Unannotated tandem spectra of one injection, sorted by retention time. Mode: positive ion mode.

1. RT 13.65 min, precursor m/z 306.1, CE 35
144.1  100

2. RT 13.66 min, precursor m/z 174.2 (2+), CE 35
144.0  17
165.0  100
165.7  13
257.2  11
275.2  10

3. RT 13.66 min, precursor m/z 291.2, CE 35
115.1  100

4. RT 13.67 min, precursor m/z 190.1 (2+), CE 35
59.0  20
60.0  27
107.0  100
129.1  29
181.0  24
213.2  63
235.2  36
305.2  54
319.2  34
320.2  20

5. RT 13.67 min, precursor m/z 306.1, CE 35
144.1  100
205.1  8

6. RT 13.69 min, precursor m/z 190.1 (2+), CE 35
58.9  20
60.0  20
107.0  71
157.0  47
171.1  100
180.0  23
213.2  35
235.2  21
305.2  30
319.3  21

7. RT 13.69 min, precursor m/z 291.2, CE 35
115.1  100

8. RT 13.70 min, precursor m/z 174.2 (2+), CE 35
144.0  13
165.1  100
257.2  8
275.2  9

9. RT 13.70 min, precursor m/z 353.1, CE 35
123.1  14
205.1  29
223.1  100
253.0  8
335.1  40

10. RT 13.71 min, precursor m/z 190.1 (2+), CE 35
59.0  24
60.1  28
107.0  85
157.1  46
171.1  100
180.0  24
213.2  43
235.2  29
305.3  45
319.3  23

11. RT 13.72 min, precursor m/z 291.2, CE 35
115.1  100
273.1  6

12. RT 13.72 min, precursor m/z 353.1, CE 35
123.0  15
205.1  31
223.0  100
253.1  7
335.1  54

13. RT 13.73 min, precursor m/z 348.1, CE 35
123.0  14
151.1  22
169.1  100
180.1  10
186.0  9
287.3  5
330.2  4
330.8  5

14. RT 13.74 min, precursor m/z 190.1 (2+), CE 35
59.1  25
60.1  30
107.1  100
129.2  28
157.2  45
171.1  89
213.2  50
235.2  31
305.3  37
319.2  30

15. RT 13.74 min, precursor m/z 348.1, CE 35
123.0  15
151.0  22
169.0  100
180.0  10
186.1  9
287.2  4
330.2  5

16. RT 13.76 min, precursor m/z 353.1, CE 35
123.0  12
205.0  24
223.1  95
253.2  6
335.2  100

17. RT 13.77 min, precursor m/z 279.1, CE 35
99.1  5
117.0  23
233.2  4
261.0  100

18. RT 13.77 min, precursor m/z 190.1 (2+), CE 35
59.0  28
60.0  29
107.1  100
129.2  32
181.0  22
213.2  59
235.3  41
305.2  67
319.3  40
320.2  23

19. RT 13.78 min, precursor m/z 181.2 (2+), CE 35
151.0  9
172.2  100
271.2  12
289.3  10

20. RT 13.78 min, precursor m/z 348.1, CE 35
123.1  13
151.0  21
169.1  100
180.1  11
186.0  9
231.2  6
287.1  23
288.2  8
330.6  12

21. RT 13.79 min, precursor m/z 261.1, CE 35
99.1  99
224.9  6
243.0  100

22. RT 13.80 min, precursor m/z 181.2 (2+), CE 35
151.2  10
172.0  100
172.8  13
271.2  11
289.3  8

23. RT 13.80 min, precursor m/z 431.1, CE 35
137.1  9
165.0  25
183.0  100
225.1  12
269.2  8
345.2  7
369.2  8
385.2  13
395.1  20
413.1  45

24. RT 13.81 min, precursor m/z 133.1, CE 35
87.1  100

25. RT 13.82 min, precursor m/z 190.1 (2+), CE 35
59.0  28
60.1  29
107.1  100
129.1  25
181.1  25
213.2  53
235.2  33
305.2  48
319.2  45
320.2  24

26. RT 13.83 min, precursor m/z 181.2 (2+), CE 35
151.0  12
172.0  100
172.8  13
271.2  12
289.3  10

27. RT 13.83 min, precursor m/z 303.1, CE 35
123.0  100
181.0  12

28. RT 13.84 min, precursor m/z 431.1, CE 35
137.1  8
165.1  24
183.0  100
225.2  11
269.1  37
345.0  9
369.1  7
385.2  16
395.2  18
413.1  45

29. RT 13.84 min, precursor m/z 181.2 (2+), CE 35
151.3  9
172.2  100
271.1  11
289.2  9

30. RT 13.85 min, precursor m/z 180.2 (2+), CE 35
150.4  9
171.5  100
172.2  9
270.2  7
271.2  6
288.3  7

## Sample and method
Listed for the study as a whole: Physcomitrium patens, blank sample
MS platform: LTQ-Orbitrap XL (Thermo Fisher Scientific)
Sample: treatment: 15N treatment; strain: Gransden; organism: Physcomitrium patens; tissue: gametophore
Data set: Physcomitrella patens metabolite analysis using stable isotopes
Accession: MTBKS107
